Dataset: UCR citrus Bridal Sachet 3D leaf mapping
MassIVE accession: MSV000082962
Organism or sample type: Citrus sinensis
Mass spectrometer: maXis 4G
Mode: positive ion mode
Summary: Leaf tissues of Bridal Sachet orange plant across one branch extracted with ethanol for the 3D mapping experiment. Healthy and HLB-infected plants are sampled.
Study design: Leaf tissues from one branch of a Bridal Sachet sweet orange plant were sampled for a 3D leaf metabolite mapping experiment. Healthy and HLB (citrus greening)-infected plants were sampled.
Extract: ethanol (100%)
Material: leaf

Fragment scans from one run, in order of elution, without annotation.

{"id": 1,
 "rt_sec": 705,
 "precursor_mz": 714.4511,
 "mzs": [90.0588, 185.0809, 200.1004, 215.0954, 251.2505, 271.1542, 331.1694, 347.1667, 375.1973, 376.2043, 391.2006, 463.2472, 479.2453, 601.3245, 641.3505, 642.3547, 710.5000, 711.5048, 714.4487],
 "intensities": [2, 2, 3, 3, 2, 2, 2, 3, 3, 3, 3, 3, 3, 2, 4, 2, 8, 7, 100]}

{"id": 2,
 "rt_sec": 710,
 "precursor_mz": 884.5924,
 "mzs": [89.0290, 89.0581, 107.9657, 119.0838, 131.0707, 133.0861, 145.0045, 147.0773, 150.0655, 177.0883, 199.0951, 209.1237, 233.1901, 277.1208, 277.2170, 397.2455, 398.9867, 713.4445, 714.4293, 867.6043, 869.5385, 884.6010],
 "intensities": [6, 26, 5, 6, 6, 25, 5, 14, 5, 5, 5, 6, 25, 6, 19, 6, 8, 19, 8, 8, 6, 100]}

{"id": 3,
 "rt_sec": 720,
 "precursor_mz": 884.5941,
 "mzs": [89.0595, 91.0658, 119.0824, 121.0649, 133.0863, 147.0785, 193.1252, 219.1146, 233.1893, 243.1262, 265.1669, 276.2375, 277.2211, 278.2179, 518.2216, 551.3197, 713.4454, 714.4653, 867.5441, 867.5768, 868.5638, 884.5921],
 "intensities": [19, 8, 12, 12, 26, 12, 7, 7, 8, 6, 9, 7, 9, 6, 8, 10, 11, 14, 9, 12, 8, 100]}

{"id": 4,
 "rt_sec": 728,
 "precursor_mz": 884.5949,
 "mzs": [89.0575, 115.0490, 133.0870, 135.0779, 171.0668, 177.1267, 233.1931, 255.0603, 261.2248, 277.2168, 321.2403, 385.1537, 578.7087, 713.4462, 714.4506, 715.4417, 717.7943, 742.5451, 754.8586, 758.4673, 817.4470, 884.5948],
 "intensities": [46, 12, 46, 30, 10, 15, 28, 10, 11, 52, 11, 10, 12, 22, 28, 10, 11, 11, 10, 12, 15, 100]}

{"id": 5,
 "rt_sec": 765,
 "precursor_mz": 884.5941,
 "mzs": [89.0580, 117.0906, 121.0636, 133.0861, 134.1045, 147.0797, 167.1110, 177.1161, 191.1001, 233.1896, 234.1912, 277.2184, 283.1725, 345.1927, 568.6227, 669.8959, 713.4463, 714.4459, 715.4476, 755.4592, 757.4717, 884.6005],
 "intensities": [11, 9, 12, 21, 7, 14, 7, 9, 8, 23, 13, 20, 8, 9, 7, 8, 62, 18, 11, 9, 13, 100]}

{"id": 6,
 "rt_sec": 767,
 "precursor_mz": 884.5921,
 "mzs": [89.0572, 123.0811, 129.0635, 133.0858, 162.1017, 177.1115, 232.0943, 233.1922, 242.9855, 275.1079, 277.2198, 497.3657, 575.3765, 601.1095, 629.6646, 669.4327, 670.4255, 713.4497, 714.4349, 715.4413, 730.3512, 884.5983],
 "intensities": [27, 5, 7, 32, 6, 20, 6, 16, 6, 5, 18, 6, 6, 6, 7, 7, 6, 51, 12, 6, 7, 100]}

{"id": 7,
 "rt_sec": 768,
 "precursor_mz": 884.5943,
 "mzs": [89.0572, 117.0904, 121.0630, 131.0674, 133.0870, 135.0764, 149.0936, 233.1884, 263.1536, 277.2125, 278.2213, 353.2041, 402.7269, 581.3324, 669.4714, 713.4455, 714.4513, 715.4445, 801.5043, 867.5709, 880.5957, 884.5939],
 "intensities": [11, 13, 6, 7, 6, 6, 6, 23, 6, 27, 8, 6, 6, 6, 7, 49, 18, 8, 7, 7, 6, 100]}

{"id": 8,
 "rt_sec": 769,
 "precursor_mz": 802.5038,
 "mzs": [121.0638, 199.0936, 256.8932, 287.1429, 303.1388, 331.1494, 391.1928, 463.2571, 479.2736, 508.2737, 551.2941, 669.3999, 689.3743, 713.4612, 714.4517, 715.4413, 763.3920, 781.5236, 798.5402, 799.5380, 800.5566, 802.4991],
 "intensities": [4, 4, 3, 5, 4, 5, 4, 6, 3, 3, 4, 5, 3, 6, 5, 4, 3, 5, 12, 4, 4, 100]}

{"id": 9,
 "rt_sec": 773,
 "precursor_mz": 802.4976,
 "mzs": [199.0899, 200.0877, 277.2138, 287.1403, 294.9930, 316.1957, 391.1926, 463.2729, 479.2468, 551.2913, 551.3309, 567.2983, 721.4669, 729.4034, 730.3951, 743.4099, 798.5420, 798.6119, 799.4988, 799.5448, 800.2811, 802.5005],
 "intensities": [2, 3, 2, 2, 2, 2, 6, 2, 4, 2, 2, 5, 2, 2, 3, 2, 9, 2, 3, 7, 2, 100]}

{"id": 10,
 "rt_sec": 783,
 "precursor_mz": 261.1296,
 "mzs": [119.7380],
 "intensities": [100]}

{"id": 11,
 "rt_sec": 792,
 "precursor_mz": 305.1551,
 "mzs": [80.9470, 90.9511, 249.1349, 302.9203, 303.1469, 305.1567],
 "intensities": [6, 10, 5, 4, 15, 100]}

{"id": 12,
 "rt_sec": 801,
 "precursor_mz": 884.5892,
 "mzs": [87.0384, 89.0630, 121.0635, 133.0789, 134.0843, 149.0989, 177.1115, 191.1065, 233.1859, 277.2141, 309.1836, 431.2715, 551.3154, 712.4272, 713.3843, 713.4448, 714.4471, 757.4608, 834.6157, 867.5733, 869.7006, 884.5908],
 "intensities": [9, 8, 9, 7, 4, 6, 11, 4, 14, 8, 4, 4, 6, 8, 6, 33, 16, 9, 5, 6, 4, 100]}

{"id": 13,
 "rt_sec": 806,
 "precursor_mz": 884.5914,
 "mzs": [87.0426, 89.0591, 119.0492, 121.0630, 133.0874, 149.0857, 165.0849, 191.1091, 208.1362, 233.1880, 247.2038, 258.1850, 259.2095, 268.8347, 295.6913, 305.2408, 439.2086, 713.4492, 714.4564, 801.4986, 867.5660, 884.5923],
 "intensities": [4, 15, 5, 10, 7, 5, 6, 5, 5, 17, 12, 6, 4, 5, 6, 5, 5, 95, 18, 16, 8, 100]}

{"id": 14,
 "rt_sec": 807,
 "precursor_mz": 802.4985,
 "mzs": [135.1081, 156.0885, 171.0547, 199.0919, 215.0856, 217.1415, 232.0897, 233.1885, 246.1081, 277.2103, 306.0879, 375.1952, 435.2242, 463.2571, 479.2459, 523.2730, 567.2997, 669.4220, 713.4394, 798.5408, 799.5300, 802.5014],
 "intensities": [3, 3, 3, 4, 3, 3, 3, 3, 4, 3, 3, 5, 3, 4, 7, 5, 4, 3, 3, 20, 5, 100]}

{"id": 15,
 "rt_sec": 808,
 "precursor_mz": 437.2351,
 "mzs": [121.0632, 133.0876, 163.0004, 269.9481, 289.1483, 325.9069, 325.9383, 330.8560, 427.3060, 435.1806, 435.2166, 435.2694, 437.2320],
 "intensities": [8, 7, 4, 5, 5, 4, 5, 4, 4, 5, 5, 14, 100]}

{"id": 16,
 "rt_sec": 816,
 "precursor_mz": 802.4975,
 "mzs": [90.0582, 133.0845, 155.0672, 199.0902, 215.0872, 233.1863, 243.1202, 245.1090, 331.1698, 375.1992, 389.2506, 391.1900, 463.2509, 524.2833, 567.3461, 669.4268, 729.3973, 730.3897, 798.5476, 799.5413, 799.6288, 802.5001],
 "intensities": [2, 2, 2, 4, 3, 2, 4, 2, 2, 4, 2, 2, 3, 2, 2, 4, 3, 2, 13, 2, 2, 100]}

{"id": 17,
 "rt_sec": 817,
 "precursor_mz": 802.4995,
 "mzs": [89.0565, 141.0485, 171.0602, 183.1032, 185.0794, 199.0960, 243.1183, 277.2216, 463.2606, 480.2604, 551.3026, 567.3046, 581.3540, 670.4113, 713.4285, 714.4392, 781.5234, 798.5465, 799.4392, 799.5458, 800.5848, 802.4993],
 "intensities": [2, 2, 2, 2, 2, 6, 3, 2, 3, 3, 3, 3, 3, 2, 2, 3, 3, 9, 3, 5, 2, 100]}

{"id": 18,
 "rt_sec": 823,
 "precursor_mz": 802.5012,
 "mzs": [149.0860, 171.0629, 183.0965, 199.0925, 202.0831, 215.0936, 243.1196, 246.1089, 249.1879, 287.1513, 347.1591, 391.1949, 524.2813, 551.3109, 567.2899, 669.4133, 729.3998, 730.4114, 736.4131, 798.5496, 799.5542, 802.5012],
 "intensities": [2, 4, 3, 2, 3, 3, 7, 3, 2, 2, 2, 3, 2, 3, 5, 3, 3, 3, 2, 11, 2, 100]}

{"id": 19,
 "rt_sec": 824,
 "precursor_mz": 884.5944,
 "mzs": [121.0633, 133.0868, 147.0792, 149.0918, 165.0882, 177.1208, 185.0309, 199.1013, 233.1929, 277.2143, 347.1649, 385.1511, 581.3777, 713.4430, 714.4537, 741.6877, 757.4915, 801.4937, 802.5081, 867.5569, 880.5990, 884.5919],
 "intensities": [14, 13, 13, 11, 13, 11, 8, 9, 27, 21, 12, 8, 15, 67, 31, 8, 28, 14, 9, 10, 11, 100]}

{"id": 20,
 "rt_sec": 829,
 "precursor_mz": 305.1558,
 "mzs": [90.9746, 162.9967, 212.2331, 266.9622, 303.1442, 303.2275, 305.1568],
 "intensities": [5, 6, 4, 5, 27, 6, 100]}

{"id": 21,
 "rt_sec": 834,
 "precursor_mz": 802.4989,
 "mzs": [156.0740, 215.0920, 233.1851, 234.1812, 243.1207, 271.1497, 287.1461, 315.1812, 419.2217, 435.2175, 463.2496, 479.2562, 523.2608, 537.3438, 567.3064, 568.2982, 581.3702, 669.4219, 729.4205, 798.5515, 799.5343, 802.4990],
 "intensities": [3, 3, 4, 2, 4, 2, 5, 2, 3, 9, 3, 3, 2, 3, 2, 3, 3, 6, 4, 6, 3, 100]}

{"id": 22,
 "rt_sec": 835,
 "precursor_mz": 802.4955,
 "mzs": [90.9788, 199.0936, 215.0883, 227.1240, 229.1355, 232.0909, 271.1547, 278.2131, 303.1408, 331.1801, 347.1637, 375.1980, 391.1892, 463.2516, 567.3000, 669.4305, 729.3910, 730.3990, 798.5402, 799.5172, 799.5475, 802.5013],
 "intensities": [2, 2, 2, 4, 2, 2, 2, 4, 2, 2, 3, 3, 3, 5, 4, 3, 3, 3, 10, 2, 3, 100]}

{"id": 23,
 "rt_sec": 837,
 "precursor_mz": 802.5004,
 "mzs": [89.0585, 90.0642, 155.0679, 156.0706, 199.0924, 262.1073, 271.1570, 277.2135, 287.1354, 332.1692, 361.2365, 375.2045, 435.2257, 464.2579, 523.2823, 669.4206, 670.4102, 729.3951, 746.9846, 798.5460, 799.5446, 802.4993],
 "intensities": [3, 2, 2, 2, 3, 2, 4, 2, 2, 2, 2, 2, 3, 3, 3, 6, 3, 3, 2, 7, 4, 100]}

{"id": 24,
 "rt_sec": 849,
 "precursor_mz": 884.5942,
 "mzs": [87.0392, 90.9726, 91.0518, 122.0681, 127.0323, 133.0849, 135.1200, 183.9640, 184.8873, 219.1202, 233.1946, 277.2079, 311.2914, 321.2395, 493.2986, 713.4466, 714.4447, 715.4501, 757.4584, 801.4899, 867.5555, 884.5994],
 "intensities": [4, 4, 5, 5, 4, 12, 6, 5, 6, 5, 8, 15, 5, 4, 4, 33, 17, 7, 8, 6, 7, 100]}

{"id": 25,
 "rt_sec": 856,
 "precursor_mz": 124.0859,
 "mzs": [83.0557, 124.0854],
 "intensities": [8, 100]}

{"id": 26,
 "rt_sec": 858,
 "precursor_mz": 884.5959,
 "mzs": [87.0380, 89.0566, 91.0481, 121.0642, 131.0685, 133.0875, 215.0868, 233.1908, 255.1518, 259.1966, 277.2173, 311.2942, 463.2563, 479.2629, 519.3235, 713.4445, 714.4456, 719.8071, 757.4641, 758.4526, 801.4984, 884.5907],
 "intensities": [7, 31, 6, 7, 6, 13, 6, 19, 6, 7, 29, 24, 8, 8, 7, 23, 25, 8, 16, 10, 13, 100]}

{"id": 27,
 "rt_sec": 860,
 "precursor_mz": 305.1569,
 "mzs": [82.9445, 107.9688, 212.2225, 263.1269, 303.1299, 303.1544, 303.3305, 305.1549],
 "intensities": [4, 7, 4, 5, 9, 10, 4, 100]}

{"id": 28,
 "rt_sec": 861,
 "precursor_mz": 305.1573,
 "mzs": [163.0305, 177.0909, 190.0040, 303.1362, 303.2938, 305.1582],
 "intensities": [8, 8, 6, 13, 7, 100]}

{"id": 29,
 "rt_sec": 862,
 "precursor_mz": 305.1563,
 "mzs": [189.8927, 212.2341, 283.0466, 303.1345, 303.1703, 305.1574],
 "intensities": [4, 5, 6, 12, 10, 100]}

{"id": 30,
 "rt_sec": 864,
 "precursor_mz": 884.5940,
 "mzs": [79.0559, 89.0595, 107.0655, 134.0884, 231.2241, 233.1892, 234.1904, 251.0219, 271.1497, 277.2200, 311.3007, 321.1548, 544.8414, 625.3853, 713.4457, 714.4508, 725.5020, 757.4678, 801.4881, 867.5739, 868.5800, 884.5944],
 "intensities": [8, 16, 11, 8, 8, 22, 10, 8, 12, 16, 20, 7, 11, 8, 27, 11, 9, 15, 10, 8, 10, 100]}

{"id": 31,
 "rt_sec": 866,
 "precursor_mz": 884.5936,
 "mzs": [87.0401, 89.0585, 133.0875, 157.0748, 159.1186, 163.0012, 209.1169, 211.1280, 233.1878, 277.2219, 321.2555, 421.9088, 463.2429, 570.9356, 713.4583, 714.4531, 757.4805, 758.4569, 817.4537, 867.5717, 882.7028, 884.5917],
 "intensities": [6, 30, 7, 6, 7, 6, 10, 7, 22, 8, 7, 7, 6, 6, 20, 12, 7, 6, 6, 14, 6, 100]}

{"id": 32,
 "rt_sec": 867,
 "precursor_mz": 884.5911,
 "mzs": [87.0406, 89.0576, 121.0615, 133.0842, 135.0766, 147.0738, 149.0965, 177.1131, 219.1212, 233.1837, 234.1848, 277.2160, 278.2139, 551.3087, 567.2966, 713.4496, 714.4539, 757.4499, 801.4886, 868.5875, 882.6038, 884.5961],
 "intensities": [7, 13, 8, 16, 8, 8, 7, 11, 6, 18, 6, 17, 8, 6, 6, 27, 9, 6, 6, 8, 6, 100]}

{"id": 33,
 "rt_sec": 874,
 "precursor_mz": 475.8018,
 "mzs": [89.0558, 133.0855, 210.1155, 221.1399, 233.1875, 243.1512, 277.2184, 304.1919, 326.1950, 400.2389, 400.7463, 409.2505, 411.2336, 411.7318, 412.2166, 459.2848, 464.8159, 465.3170, 467.2957, 467.7884, 472.7532, 473.3260],
 "intensities": [50, 100, 21, 20, 43, 22, 24, 33, 19, 24, 32, 35, 53, 21, 20, 25, 29, 24, 28, 51, 36, 26]}

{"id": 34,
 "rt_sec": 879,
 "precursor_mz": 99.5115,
 "mzs": [74.9402, 88.0026, 94.9262, 97.0073, 98.0056],
 "intensities": [80, 100, 47, 97, 77]}

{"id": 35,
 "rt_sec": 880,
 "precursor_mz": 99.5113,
 "mzs": [88.0018, 88.9977, 97.0073, 98.0069],
 "intensities": [21, 14, 100, 33]}

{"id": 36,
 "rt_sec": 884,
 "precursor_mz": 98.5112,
 "mzs": [87.0023, 88.0026, 90.9457, 96.0069, 97.0074],
 "intensities": [100, 26, 16, 72, 24]}

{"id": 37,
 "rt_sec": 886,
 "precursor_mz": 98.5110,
 "mzs": [78.0012, 86.9867, 87.0023, 95.0295, 96.0093, 97.0089],
 "intensities": [32, 18, 100, 16, 95, 40]}

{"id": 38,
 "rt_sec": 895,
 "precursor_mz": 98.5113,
 "mzs": [77.9992, 87.0027, 87.0682, 88.9986, 90.9477, 95.0340, 96.0075],
 "intensities": [6, 71, 4, 2, 8, 6, 100]}

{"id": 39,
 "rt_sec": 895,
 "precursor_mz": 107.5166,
 "mzs": [80.9439, 86.0064, 88.9327, 88.9513, 90.9438, 95.0075, 105.0128],
 "intensities": [44, 100, 26, 27, 14, 40, 35]}

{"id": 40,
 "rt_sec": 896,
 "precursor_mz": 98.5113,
 "mzs": [77.9925, 87.0033, 90.0047, 90.9473, 91.9489, 95.0146, 96.0082, 97.0089],
 "intensities": [5, 100, 8, 8, 5, 11, 97, 8]}

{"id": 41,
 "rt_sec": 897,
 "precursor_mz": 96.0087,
 "mzs": [74.9343, 77.9812, 77.9983, 86.0049, 87.0034, 89.9390, 90.9488, 96.0085],
 "intensities": [2, 2, 11, 6, 100, 6, 9, 34]}

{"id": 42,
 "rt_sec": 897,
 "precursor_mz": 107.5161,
 "mzs": [77.9989, 86.0046, 87.0037, 87.0636, 89.0082, 90.9480, 96.0090, 97.9483, 99.0116, 99.9454, 100.9435],
 "intensities": [7, 7, 100, 7, 7, 12, 69, 9, 8, 23, 6]}

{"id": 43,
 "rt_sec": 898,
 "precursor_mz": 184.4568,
 "mzs": [84.9579, 90.9364, 97.9669, 100.9424, 106.9401, 112.9916, 113.9624, 114.9578, 118.9406, 125.9668, 128.9483, 130.9669, 131.9738, 141.9566, 142.9308, 154.9651, 159.9677, 160.9721, 160.9864, 161.9724, 163.9442, 181.9379],
 "intensities": [12, 10, 20, 10, 15, 8, 21, 9, 16, 8, 8, 13, 36, 68, 7, 10, 100, 10, 8, 13, 13, 7]}
